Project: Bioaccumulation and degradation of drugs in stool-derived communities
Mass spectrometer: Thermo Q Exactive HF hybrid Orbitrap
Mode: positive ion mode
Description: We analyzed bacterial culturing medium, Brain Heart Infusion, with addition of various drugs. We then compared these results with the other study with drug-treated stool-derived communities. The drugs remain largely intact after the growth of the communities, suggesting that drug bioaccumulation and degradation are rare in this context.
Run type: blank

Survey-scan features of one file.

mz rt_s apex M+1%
214.0341 176 1.6e5 -
233.1245 176 1.5e5 -
227.1138 176 1.0e5 -
103.0546 176 9.2e4 -
364.0655 176 9.0e4 -
295.0781 176 6.9e4 -
139.0504 176 6.6e4 -
153.0660 176 5.3e4 -
169.1224 176 4.2e4 -
121.0691 176 3.2e4 -
169.0946 176 2.0e5 -
77.0395 176 2.0e5 -
214.1501 176 9.7e4 -
98.9846 176 5.7e4 -
204.1450 177 8.3e5 -
86.0605 177 6.4e5 -
302.1218 177 5.0e5 -
92.1306 177 2.7e5 -
214.1479 177 1.6e5 -
203.1388 177 1.5e5 -
334.0593 177 1.4e5 -
324.1039 177 1.3e5 -
60.0578 177 9.3e4 -
205.0861 177 8.1e4 -
151.0355 177 4.5e4 -
180.1504 177 7.5e5 -
137.1416 177 4.8e5 -
165.1365 177 3.4e5 -
176.1160 177 2.1e5 -
363.3184 177 1.5e5 -
405.0362 177 1.3e5 -
197.1010 177 1.1e5 -
158.0927 177 7.1e4 -
164.1305 177 5.4e4 -
142.9966 177 4.4e4 -
182.8537 178 1.7e5 -
275.1220 178 1.5e5 -
329.0411 178 1.0e5 -
118.0626 178 8.5e4 -
61.0483 178 4.1e4 -
137.1526 178 6.2e5 -
90.1188 178 5.3e5 -
137.1303 178 4.7e5 -
156.1603 178 4.6e5 -
199.1270 178 3.9e5 -
309.3187 178 3.9e5 -
363.2382 178 2.7e5 -
307.0592 178 2.7e5 -
255.0879 178 2.7e5 -
93.1347 178 2.5e5 -
297.1040 178 2.3e5 -
463.2154 178 1.4e5 -
277.0700 178 1.2e5 -
258.1103 178 1.2e5 -
120.6075 178 9.0e4 -
196.2179 178 6.2e4 -
123.1148 178 8.3e5 -
133.0973 178 6.1e5 -
246.1561 178 5.2e5 -
257.2336 178 2.6e5 -
365.2389 178 2.1e5 -
139.1349 178 2.1e5 -
122.1308 178 1.5e5 -
122.1085 178 1.4e5 -
129.1206 178 1.3e5 -
641.8217 178 1.2e5 82
213.0982 178 1.1e5 -
311.0551 178 8.8e4 -
83.0860 178 8.3e4 -
74.0242 178 6.2e4 -
104.0709 179 9.3e5 -
576.3019 179 3.7e5 70
218.1495 179 3.1e5 -
213.2076 179 2.9e5 -
309.0599 179 2.9e5 -
257.0883 179 2.8e5 -
337.1720 179 2.0e5 -
259.0840 179 1.5e5 -
98.5944 179 1.4e5 -
279.0704 179 1.3e5 -
331.0417 179 1.0e5 -
284.1355 179 8.0e4 -
232.1406 179 2.3e5 -
304.1618 179 2.0e5 -
248.1607 179 1.6e5 -
243.1090 179 1.5e5 -
276.1667 179 1.4e5 -
161.9696 179 1.0e5 -
125.9724 179 6.9e4 -
107.1077 179 6.8e4 -
148.0969 179 5.0e4 -
315.8893 179 3.7e4 -
139.9880 180 5.4e5 -
143.9591 180 2.1e5 -
141.9834 180 2.1e5 -
142.9914 180 1.2e5 -
188.9786 180 1.1e5 -
201.9758 180 9.7e4 -
330.9161 180 6.7e4 -
116.9722 180 6.1e4 -
228.0076 180 4.0e4 -
236.9569 180 3.5e5 -
140.9960 180 2.6e5 -
214.1457 180 1.9e5 -
77.0395 180 1.8e5 -
238.9525 180 1.5e5 -
160.9857 180 1.1e5 -
60.0580 180 8.4e4 -
211.9465 180 6.5e4 -
293.9075 180 6.2e4 -
266.1789 180 5.9e4 -
270.1199 180 4.6e4 -
214.1006 181 3.1e5 -
276.1556 181 2.0e5 -
204.1343 181 2.0e5 -
263.9180 181 1.1e5 -
196.1782 181 1.0e5 -
145.9546 181 9.7e4 -
327.6823 181 9.6e4 -
208.6527 181 8.1e4 -
291.9070 181 7.4e4 -
275.1716 181 5.8e4 -
306.8936 181 5.6e4 -
134.0450 181 5.5e4 -
138.0551 181 5.1e4 -
195.9306 181 4.4e4 -
139.0500 181 3.8e4 -
507.2660 181 3.8e5 54
333.1771 181 1.3e5 -
290.1459 181 1.3e5 -
205.1184 181 7.5e4 -
238.9074 181 7.5e4 -
212.9571 181 6.0e4 -
126.0745 181 5.3e4 -
174.1126 181 4.1e4 -
338.5129 181 1.5e5 44
303.1777 181 1.5e5 -
262.1513 181 1.1e5 -
227.2231 181 7.3e4 -
196.1202 181 6.8e4 -
404.2141 181 5.5e4 -
512.8225 181 5.3e4 -
397.2562 181 5.0e4 -
151.0867 181 4.6e4 -
194.0813 181 4.2e4 -
309.2271 181 3.8e4 -
153.0659 181 3.8e4 -
107.9671 181 3.2e4 -
309.1659 182 1.7e5 -
234.1447 182 1.6e5 -
262.1400 182 1.4e5 -
591.2936 182 7.0e4 86
517.3350 182 6.6e4 -
289.1621 182 5.5e4 -
262.9069 182 5.2e4 -
338.3419 182 4.1e4 -
140.0708 182 4.0e4 -
145.1225 182 3.6e4 -
201.6449 182 3.3e4 -
86.0605 182 6.7e5 -
214.0706 182 1.3e5 -
223.0749 182 1.2e5 -
261.1560 182 1.0e5 -
218.1865 182 8.5e4 -
313.8892 182 5.0e4 -
238.1551 182 4.5e4 -
253.1799 182 4.2e4 -
199.1442 182 4.1e4 -
107.0494 182 3.8e4 -
198.1342 182 3.7e4 -
100.0761 183 9.9e5 -
259.1710 183 1.2e5 -
349.1719 183 5.5e4 -
293.1359 183 4.5e4 -
213.1236 183 4.3e4 -
84.5788 183 4.2e4 -
124.0971 183 4.2e4 -
82.0656 183 3.9e4 -
191.1279 183 3.9e4 -
119.0856 183 3.5e4 -
129.1388 183 3.3e5 -
214.0312 183 1.8e5 -
236.9985 183 1.3e5 -
132.0962 183 1.2e5 -
259.6276 183 9.7e4 -
226.0825 183 8.4e4 -
132.0736 183 8.0e4 -
147.1624 183 7.2e4 -
391.1826 183 4.3e4 -
167.1180 183 4.0e4 -
105.0338 183 3.9e4 -
316.1875 183 6.1e5 -
112.1124 183 1.7e5 -
181.9883 183 1.2e5 -
196.1613 183 1.1e5 -
491.7883 183 9.0e4 53
140.9618 183 6.0e4 -
132.1309 183 5.5e4 -
486.3077 183 5.3e4 -
219.1573 183 3.9e4 -
